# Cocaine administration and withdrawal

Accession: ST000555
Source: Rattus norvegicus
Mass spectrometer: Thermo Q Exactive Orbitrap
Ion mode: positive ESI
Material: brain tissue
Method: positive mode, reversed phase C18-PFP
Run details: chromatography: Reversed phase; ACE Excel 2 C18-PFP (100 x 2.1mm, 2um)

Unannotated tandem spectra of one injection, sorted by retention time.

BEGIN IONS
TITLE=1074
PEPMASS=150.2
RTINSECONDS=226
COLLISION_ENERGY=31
150.1 20
133.1 26
132.1 100
131.1 94
130.1 16
123.2 77
122.1 16
121.0 27
107.1 8
104.1 6
END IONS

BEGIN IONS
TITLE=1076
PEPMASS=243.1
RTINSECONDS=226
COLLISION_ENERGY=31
243.1 14
227.1 5
226.0 28
225.2 5
216.2 13
201.1 8
200.1 84
199.3 17
198.1 78
173.1 13
172.1 100
END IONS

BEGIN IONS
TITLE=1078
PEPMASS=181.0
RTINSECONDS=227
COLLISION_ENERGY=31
163.1 8
162.1 5
149.0 42
135.1 21
134.2 100
133.2 60
END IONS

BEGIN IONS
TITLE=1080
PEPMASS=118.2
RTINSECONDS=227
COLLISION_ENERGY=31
72.1 100
END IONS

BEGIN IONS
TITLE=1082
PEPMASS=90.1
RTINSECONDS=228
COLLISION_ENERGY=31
73.2 5
72.2 100
62.0 78
61.1 23
60.2 7
END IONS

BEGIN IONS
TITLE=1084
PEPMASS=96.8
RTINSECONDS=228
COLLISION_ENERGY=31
97.1 12
79.2 99
78.2 5
69.2 100
67.2 15
55.1 39
END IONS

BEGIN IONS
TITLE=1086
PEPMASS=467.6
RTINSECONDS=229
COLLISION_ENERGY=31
458.7 62
450.3 100
436.8 6
414.8 7
317.6 5
295.8 5
273.5 11
251.6 8
229.7 8
END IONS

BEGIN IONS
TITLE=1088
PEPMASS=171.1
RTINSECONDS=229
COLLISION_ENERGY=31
153.2 5
152.2 5
89.1 100
72.2 11
END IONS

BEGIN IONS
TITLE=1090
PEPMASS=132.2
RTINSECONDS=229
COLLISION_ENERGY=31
86.2 100
END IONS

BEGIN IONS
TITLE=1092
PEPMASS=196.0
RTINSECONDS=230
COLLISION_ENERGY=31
178.1 6
177.1 7
163.9 100
150.1 27
END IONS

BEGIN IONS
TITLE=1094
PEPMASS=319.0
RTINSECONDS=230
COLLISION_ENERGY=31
301.2 14
300.2 100
273.1 8
272.2 32
167.2 13
END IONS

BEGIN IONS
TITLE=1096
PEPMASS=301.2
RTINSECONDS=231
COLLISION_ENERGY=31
271.2 12
134.1 100
133.1 65
END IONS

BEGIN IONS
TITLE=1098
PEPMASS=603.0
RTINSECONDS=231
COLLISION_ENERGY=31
585.3 15
583.2 8
581.3 5
573.0 8
558.4 7
497.6 5
490.1 7
467.5 6
434.9 4
331.1 7
330.0 9
304.2 5
303.0 59
302.1 100
301.1 41
300.4 5
285.2 8
271.4 7
END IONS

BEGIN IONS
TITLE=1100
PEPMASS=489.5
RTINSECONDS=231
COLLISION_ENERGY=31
480.7 15
472.3 100
471.7 5
458.9 8
436.8 10
317.7 4
295.4 11
273.6 15
251.6 12
243.1 5
229.5 9
221.1 6
END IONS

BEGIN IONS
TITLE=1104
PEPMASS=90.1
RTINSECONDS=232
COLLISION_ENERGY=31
73.3 4
72.1 100
62.1 77
61.4 46
END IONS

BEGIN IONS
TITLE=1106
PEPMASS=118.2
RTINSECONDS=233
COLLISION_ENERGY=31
72.1 100
END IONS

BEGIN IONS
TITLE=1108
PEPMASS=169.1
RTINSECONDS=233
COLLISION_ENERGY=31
151.1 100
150.1 93
141.2 13
137.0 23
123.2 5
END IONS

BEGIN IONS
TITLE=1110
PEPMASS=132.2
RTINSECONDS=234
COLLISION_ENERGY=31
86.1 100
END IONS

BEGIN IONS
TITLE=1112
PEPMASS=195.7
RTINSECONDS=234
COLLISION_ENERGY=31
178.1 15
177.1 27
167.1 5
164.0 77
163.1 64
154.1 5
151.1 12
150.1 100
149.1 11
135.2 5
134.2 4
133.3 5
END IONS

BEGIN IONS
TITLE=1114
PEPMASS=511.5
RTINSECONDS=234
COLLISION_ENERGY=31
502.7 11
494.3 100
493.7 6
480.8 10
458.6 9
450.3 4
339.3 5
317.5 8
295.5 13
273.6 17
265.0 6
251.6 12
243.0 4
229.5 11
221.1 8
207.6 4
END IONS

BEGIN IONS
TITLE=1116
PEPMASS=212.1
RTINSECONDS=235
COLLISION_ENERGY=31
195.0 39
194.1 65
193.3 100
185.2 5
184.1 12
183.1 18
181.1 9
180.1 20
179.0 15
177.2 20
176.1 6
175.2 11
170.2 6
169.1 16
167.1 16
166.1 20
165.1 9
155.2 5
153.1 5
152.2 8
151.2 6
150.1 10
149.1 30
141.1 5
123.1 5
105.2 5
70.1 5
END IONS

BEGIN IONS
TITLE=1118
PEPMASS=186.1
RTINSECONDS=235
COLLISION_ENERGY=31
170.1 10
169.1 74
168.2 49
167.1 100
159.2 4
158.2 10
157.1 17
155.0 8
154.1 8
153.0 11
151.1 10
149.2 7
143.1 6
141.2 5
140.2 15
139.2 18
138.1 5
130.2 4
129.1 12
126.1 8
125.1 8
123.1 14
111.2 11
110.1 82
109.5 6
83.2 21
END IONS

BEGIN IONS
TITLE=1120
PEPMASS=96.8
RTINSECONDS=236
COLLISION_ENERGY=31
97.0 12
79.1 100
69.2 78
67.2 7
55.2 51
END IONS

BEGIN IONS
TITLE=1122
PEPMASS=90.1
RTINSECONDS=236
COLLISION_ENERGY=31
72.2 100
61.8 90
60.8 6
57.1 9
END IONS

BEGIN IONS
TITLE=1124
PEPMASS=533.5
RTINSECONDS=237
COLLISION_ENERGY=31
524.7 11
516.8 23
516.2 100
502.8 19
480.9 16
471.8 6
427.6 4
383.5 4
353.2 4
339.4 7
317.6 12
295.5 21
273.5 20
265.1 7
251.6 21
243.1 5
229.7 14
221.2 10
207.6 5
177.1 6
END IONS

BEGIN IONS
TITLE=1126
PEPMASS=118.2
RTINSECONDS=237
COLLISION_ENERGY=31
72.1 100
END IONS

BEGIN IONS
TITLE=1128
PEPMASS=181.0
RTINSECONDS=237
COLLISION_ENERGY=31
163.1 15
162.1 5
149.0 24
135.1 19
134.1 100
133.1 61
END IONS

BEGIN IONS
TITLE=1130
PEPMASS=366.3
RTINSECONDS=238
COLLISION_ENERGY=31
322.3 7
321.3 20
320.3 100
305.2 5
293.3 7
292.2 4
264.2 9
END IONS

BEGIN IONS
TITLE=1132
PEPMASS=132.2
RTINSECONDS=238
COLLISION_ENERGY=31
86.1 100
END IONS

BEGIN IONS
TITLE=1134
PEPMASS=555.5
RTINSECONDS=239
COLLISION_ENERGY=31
538.4 100
537.7 12
524.9 16
503.4 5
502.8 13
494.3 4
493.6 8
449.4 5
427.7 4
353.1 5
339.4 4
317.6 10
309.1 4
295.5 15
273.6 18
265.1 8
251.5 17
243.1 7
229.7 18
221.1 11
207.5 7
199.1 4
177.0 7
END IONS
